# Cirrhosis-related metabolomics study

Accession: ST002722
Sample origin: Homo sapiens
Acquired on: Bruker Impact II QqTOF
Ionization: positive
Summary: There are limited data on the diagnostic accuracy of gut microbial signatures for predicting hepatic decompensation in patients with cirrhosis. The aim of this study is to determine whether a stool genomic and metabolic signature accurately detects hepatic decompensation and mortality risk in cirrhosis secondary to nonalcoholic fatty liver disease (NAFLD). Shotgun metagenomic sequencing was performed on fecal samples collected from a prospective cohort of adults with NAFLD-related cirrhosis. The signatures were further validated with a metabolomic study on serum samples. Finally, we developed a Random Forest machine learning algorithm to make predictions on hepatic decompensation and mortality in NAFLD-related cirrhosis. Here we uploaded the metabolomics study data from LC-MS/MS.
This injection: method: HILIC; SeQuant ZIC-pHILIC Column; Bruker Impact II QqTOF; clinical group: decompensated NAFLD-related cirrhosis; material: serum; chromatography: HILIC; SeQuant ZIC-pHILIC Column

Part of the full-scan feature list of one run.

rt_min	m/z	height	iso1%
21.89	140.069	5.9e2	-
21.90	158.997	7.9e2	-
21.91	116.986	7.0e2	-
21.94	205.065	4.9e2	-
21.96	125.072	4.1e2	-
22.03	143.055	6.1e2	-
22.08	173.986	5.8e2	-
22.12	132.102	4.5e2	-
22.13	140.069	5.6e2	-
22.15	116.986	5.6e2	-
22.15	125.071	8.2e2	-
22.15	217.038	5.8e2	-
22.19	158.997	8.1e2	-
22.22	329.211	6.9e2	-
22.27	116.986	5.1e2	-
22.30	128.071	5.4e2	-
22.30	140.069	4.7e2	-
22.31	125.071	7.1e2	-
22.34	277.013	4.3e2	-
22.34	73.064	6.0e2	-
22.35	82.026	7.2e2	-
22.39	235.048	4.9e2	-
22.42	173.985	5.5e2	-
22.44	329.210	5.9e2	-
22.44	116.987	4.6e2	-
22.47	163.018	8.1e2	-
22.47	217.038	7.2e2	-
22.49	173.985	8.0e2	-
22.51	175.028	9.8e2	-
22.54	329.212	4.8e2	-
22.56	315.231	1.1e3	-
22.60	116.986	5.7e2	-
22.62	217.038	6.7e2	-
22.64	177.008	6.0e2	-
22.64	329.210	5.9e2	-
22.67	125.071	5.3e2	-
22.69	143.054	5.8e2	-
22.73	315.228	6.8e2	-
22.74	143.055	8.2e2	-
22.75	217.038	7.3e2	-
22.77	116.986	5.0e2	-
22.77	140.070	4.3e2	-
22.78	125.072	4.9e2	-
22.80	219.054	6.9e2	-
22.81	177.007	5.6e2	-
22.82	155.975	8.9e2	-
22.82	173.984	5.4e2	-
22.87	125.072	5.1e2	-
22.90	305.966	1.1e3	-
22.90	217.039	7.6e2	-
22.90	116.986	5.5e2	-
22.90	140.069	5.1e2	-
22.91	329.210	7.1e2	-
22.96	128.070	4.9e2	-
22.98	311.200	1.2e3	-
22.98	219.053	6.0e2	-
22.98	73.065	4.8e2	-
23.03	177.007	5.3e2	-
23.03	125.072	4.9e2	-
23.09	173.986	5.4e2	-
23.10	116.987	4.7e2	-
23.10	82.026	6.8e2	-
23.12	177.007	5.9e2	-
23.12	329.210	5.7e2	-
23.12	217.038	8.5e2	-
23.12	128.071	7.9e2	-
23.15	143.055	6.3e2	-
23.16	73.065	4.8e2	-
23.18	177.007	5.9e2	-
23.21	329.208	5.9e2	-
23.21	177.008	4.9e2	-
23.23	235.049	5.2e2	-
23.23	116.986	4.7e2	-
23.23	173.985	5.5e2	-
23.24	125.072	4.6e2	-
23.26	329.210	6.6e2	-
23.34	219.053	4.2e2	-
23.36	143.054	6.6e2	-
23.39	329.210	6.6e2	-
23.40	177.007	5.9e2	-
23.44	128.071	5.8e2	-
23.45	175.028	8.2e2	-
23.48	158.997	9.2e2	-
23.49	173.985	6.8e2	-
23.52	219.054	5.3e2	-
23.55	163.019	8.2e2	-
23.56	73.064	4.5e2	-
23.58	177.007	5.7e2	-
23.64	116.986	5.5e2	-
23.67	143.055	5.7e2	-
23.68	173.985	6.4e2	-
23.69	140.069	4.1e2	-
23.72	329.211	8.5e2	-
23.74	157.018	1.2e3	-
23.79	128.071	5.9e2	-
23.80	125.071	4.7e2	-
23.80	116.986	5.1e2	-
23.87	217.038	8.3e2	-
23.87	219.055	5.5e2	-
23.87	173.986	4.8e2	-
23.89	172.989	4.2e2	-
23.90	73.065	6.2e2	-
23.90	128.072	4.5e2	-
23.94	158.997	9.2e2	-
23.98	116.986	4.5e2	-
24.01	173.986	6.5e2	-
24.04	125.071	5.9e2	-
24.04	73.065	7.1e2	-
24.05	235.049	4.4e2	-
24.06	219.054	6.1e2	-
24.07	82.026	9.0e2	-
24.07	128.071	5.0e2	-
24.10	315.232	1.2e3	-
24.11	217.039	7.3e2	-
24.13	104.992	8.9e2	-
24.13	173.986	6.6e2	-
24.16	128.071	4.9e2	-
24.16	329.210	7.9e2	-
24.19	125.071	4.5e2	-
24.26	177.006	6.7e2	-
24.26	81.031	6.1e2	-
24.26	128.071	5.1e2	-
24.30	235.049	5.0e2	-
24.30	125.071	6.0e2	-
24.37	173.985	5.4e2	-
24.37	73.065	5.1e2	-
24.42	158.997	7.9e2	-
24.43	163.019	7.2e2	-
24.48	329.210	8.1e2	-
24.49	81.031	7.8e2	-
24.49	217.038	6.5e2	-
24.52	235.050	4.7e2	-
24.54	73.065	4.6e2	-
24.56	126.055	4.1e2	-
24.59	175.028	8.4e2	-
24.63	116.986	6.1e2	-
24.65	104.992	9.0e2	-
24.69	126.055	4.3e2	-
24.71	125.072	5.1e2	-
24.71	143.054	6.7e2	-
24.72	312.205	4.0e2	-
24.73	217.038	6.5e2	-
24.74	128.072	7.3e2	-
24.74	177.008	5.7e2	-
24.75	219.054	5.3e2	-
24.80	116.987	5.8e2	-
24.82	175.028	7.0e2	-
24.84	128.071	5.4e2	-
24.88	305.966	7.3e2	-
24.89	73.065	6.6e2	-
24.90	140.069	4.7e2	-
24.93	125.071	5.3e2	-
24.97	329.211	7.8e2	-
24.99	217.038	8.0e2	-
24.99	82.026	7.9e2	-
25.01	155.975	1.1e3	-
25.02	172.988	6.4e2	-
25.05	163.020	5.8e2	-
25.07	175.029	6.5e2	-
25.10	82.026	9.8e2	-
25.10	163.019	8.4e2	-
25.14	173.986	5.1e2	-
25.16	177.008	7.2e2	-
25.17	125.071	6.7e2	-
25.17	128.071	5.0e2	-
25.17	81.031	7.0e2	-
25.19	315.231	1.3e3	-
25.20	143.055	6.4e2	-
25.20	116.986	5.4e2	-
25.22	81.031	7.9e2	-
25.22	175.028	7.0e2	-
25.23	217.039	6.4e2	-
25.26	104.992	9.1e2	-
25.29	163.019	8.0e2	-
25.31	305.967	5.9e2	-
25.31	82.026	8.3e2	-
25.33	116.987	6.8e2	-
25.35	125.072	5.0e2	-
25.36	102.055	4.3e2	-
25.38	217.038	9.5e2	-
25.39	158.997	8.3e2	-
25.39	329.212	6.7e2	-
25.41	128.071	5.8e2	-
25.41	177.008	4.5e2	-
25.44	116.986	4.8e2	-
25.45	82.026	7.7e2	-
25.48	158.997	7.3e2	-
25.50	73.065	6.3e2	-
25.53	132.102	4.4e2	-
25.55	329.210	7.4e2	-
25.57	81.031	7.7e2	-
25.57	203.075	3.9e2	-
25.57	175.029	6.3e2	-
25.58	173.986	5.2e2	-
25.59	305.966	6.9e2	-
25.61	128.071	4.6e2	-
25.64	173.985	4.8e2	-
25.70	81.031	7.1e2	-
25.71	305.966	5.8e2	-
25.76	163.018	5.9e2	-
25.78	203.076	5.1e2	-
25.81	315.231	1.3e3	-
25.85	158.997	7.0e2	-
25.86	163.019	5.4e2	-
25.86	305.967	8.1e2	-
25.90	81.031	8.8e2	-
25.91	158.996	6.0e2	-
25.93	82.026	7.8e2	-
25.95	203.076	5.9e2	-
25.96	132.102	4.9e2	-
25.97	140.068	4.3e2	-
26.00	125.071	5.6e2	-
26.00	217.038	7.9e2	-
26.02	159.051	6.6e2	-
26.03	175.028	7.7e2	-
26.03	173.986	4.3e2	-
26.07	163.018	6.6e2	-
26.11	104.993	6.3e2	-
26.12	126.055	5.3e2	-
26.12	305.966	7.4e2	-
26.15	177.008	6.2e2	-
26.15	163.018	6.6e2	-
26.16	128.071	4.4e2	-
26.18	173.985	5.9e2	-
26.20	125.072	5.3e2	-
26.20	217.037	6.8e2	-
26.21	159.051	7.5e2	-
26.21	221.087	4.6e2	-
26.22	163.019	6.1e2	-
26.22	81.031	8.9e2	-
26.23	329.209	7.0e2	-
26.24	175.028	8.4e2	-
26.24	116.987	4.2e2	-
26.30	201.061	6.9e2	-
26.30	177.007	4.8e2	-
26.32	221.087	6.4e2	-
26.32	128.071	6.0e2	-
26.33	125.072	5.6e2	-
26.36	116.986	5.2e2	-
26.38	163.018	6.9e2	-
26.40	73.065	5.7e2	-
26.47	173.985	7.2e2	-
26.48	329.211	7.2e2	-
26.48	141.041	5.2e2	-
26.48	177.007	4.1e2	-
26.49	104.993	7.8e2	-
26.51	201.061	3.9e2	-
26.52	172.989	4.3e2	-
26.53	217.038	8.3e2	-
26.54	125.071	5.4e2	-
26.56	82.026	6.9e2	-
26.57	305.967	5.9e2	-
26.58	221.086	5.8e2	-
26.58	177.008	5.1e2	-
26.60	126.055	4.8e2	-
26.60	163.018	6.5e2	-
26.60	73.065	5.3e2	-
26.60	128.072	4.5e2	-
26.61	141.040	5.0e2	-
26.61	203.076	6.9e2	-
26.64	315.231	1.3e3	-
26.66	125.072	5.7e2	-
26.66	116.985	4.0e2	-
26.69	177.007	5.7e2	-
26.70	158.997	8.1e2	-
26.73	173.985	4.5e2	-
26.75	81.031	8.2e2	-
26.75	221.087	6.0e2	-
26.76	217.039	6.1e2	-
26.78	116.987	5.6e2	-
26.78	128.071	5.2e2	-
26.81	235.049	4.9e2	-
26.83	163.019	8.7e2	-
26.83	203.076	7.9e2	-
26.86	125.071	5.2e2	-
26.87	221.086	5.6e2	-
26.88	104.993	7.6e2	-
26.89	159.051	7.1e2	-
26.89	201.062	5.0e2	-
26.89	221.088	5.0e2	-
26.91	305.966	7.0e2	-
26.91	141.040	6.5e2	-
26.93	125.071	8.0e2	-
26.94	143.055	1.0e3	-
26.94	128.071	6.6e2	-
26.97	162.033	4.3e2	-
27.02	221.087	6.2e2	-
27.02	141.041	4.3e2	-
27.05	172.989	4.4e2	-
27.05	329.210	7.8e2	-
27.06	305.966	6.9e2	-
27.06	125.072	5.2e2	-
27.06	73.065	4.2e2	-
27.10	116.986	6.7e2	-
27.10	126.055	4.1e2	-
27.13	81.031	5.9e2	-
27.14	73.065	6.6e2	-
27.16	158.997	8.5e2	-
27.17	173.984	6.2e2	-
27.18	311.200	1.4e3	-
27.20	177.007	6.3e2	-
27.21	175.028	9.0e2	-
27.21	132.102	4.3e2	-
27.23	201.061	6.0e2	-
27.24	125.072	7.3e2	-
27.25	172.989	4.3e2	-
27.25	329.212	9.0e2	-
27.26	305.964	4.2e2	-
27.27	163.019	6.0e2	-
27.28	217.039	7.0e2	-
27.28	329.210	5.9e2	-
27.28	173.985	4.4e2	-
27.29	82.026	4.6e2	-
27.30	81.031	7.6e2	-
27.31	177.057	3.9e2	-
27.31	116.986	5.6e2	-
27.33	203.076	5.0e2	-
27.33	250.175	8.2e2	-
27.35	159.051	7.2e2	-
27.35	141.041	6.4e2	-
27.38	201.062	4.1e2	-
27.38	125.071	6.4e2	-
27.38	219.053	4.9e2	-
27.40	81.031	8.0e2	-
27.45	149.024	1.1e3	-
27.45	663.454	7.2e2	-
27.45	325.310	5.7e2	-
27.45	91.054	4.7e2	-
27.46	155.107	7.7e2	-
27.46	327.007	7.1e2	-
27.47	171.102	6.8e2	-
27.48	177.055	1.0e3	-
27.48	251.180	7.3e2	-
27.48	329.002	6.6e2	-
27.48	82.026	6.6e2	-
27.48	415.210	6.4e2	-
27.48	244.190	5.0e2	-
27.49	229.199	1.6e3	-
27.51	205.086	7.7e2	-
27.51	315.233	6.8e2	-
27.51	255.232	4.2e2	-
27.52	95.086	5.4e2	-
27.53	172.134	1.0e3	-
27.53	277.180	5.7e2	-
27.53	114.091	4.4e2	-
27.53	283.262	9.3e2	-
27.55	251.184	4.9e2	-
27.55	338.339	8.9e2	-
27.55	125.072	4.9e2	-
27.58	327.009	6.4e2	-
27.59	149.060	5.0e2	-
27.59	111.117	6.4e2	-
27.59	175.149	3.6e2	-
27.60	251.182	5.2e2	-
27.60	244.191	6.5e2	-
27.60	222.147	6.2e2	-
27.60	132.103	6.0e2	-
27.60	131.118	8.8e2	-
27.60	214.181	4.0e2	-
27.61	313.143	9.7e2	-
27.63	272.970	8.3e2	-
27.63	255.231	4.8e2	-
27.63	91.054	4.4e2	-
27.66	193.159	6.4e2	-
27.70	109.102	8.1e2	-
27.71	199.169	6.0e2	-
27.72	250.177	2.9e3	-
27.72	111.117	6.0e2	-
27.72	131.118	5.7e2	-
27.74	269.247	8.2e2	-
27.74	194.115	4.6e2	-
27.76	329.210	5.4e2	-
27.77	255.230	5.0e2	-
27.79	244.190	6.4e2	-
27.80	98.975	8.8e2	-
27.80	155.108	5.3e2	-
27.82	329.005	6.6e2	-
27.83	432.238	6.7e2	-
27.83	277.179	6.3e2	-
27.84	311.294	9.6e2	-
27.84	251.181	7.6e2	-
27.84	149.060	5.1e2	-
27.88	327.008	5.6e2	-
27.88	175.148	4.1e2	-
27.89	131.119	5.6e2	-
27.90	107.967	1.3e3	-
27.90	251.180	5.9e2	-
27.92	283.261	8.9e2	-
27.92	226.181	6.0e2	-
27.92	255.231	5.2e2	-
27.93	325.310	7.0e2	-
27.94	91.054	6.2e2	-
27.97	283.263	1.1e3	-
27.98	327.009	6.7e2	-
27.98	222.148	4.6e2	-
27.98	111.117	5.2e2	-
27.99	297.278	1.0e3	-
28.00	255.231	5.4e2	-
28.02	311.294	7.6e2	-
28.02	109.102	5.6e2	-
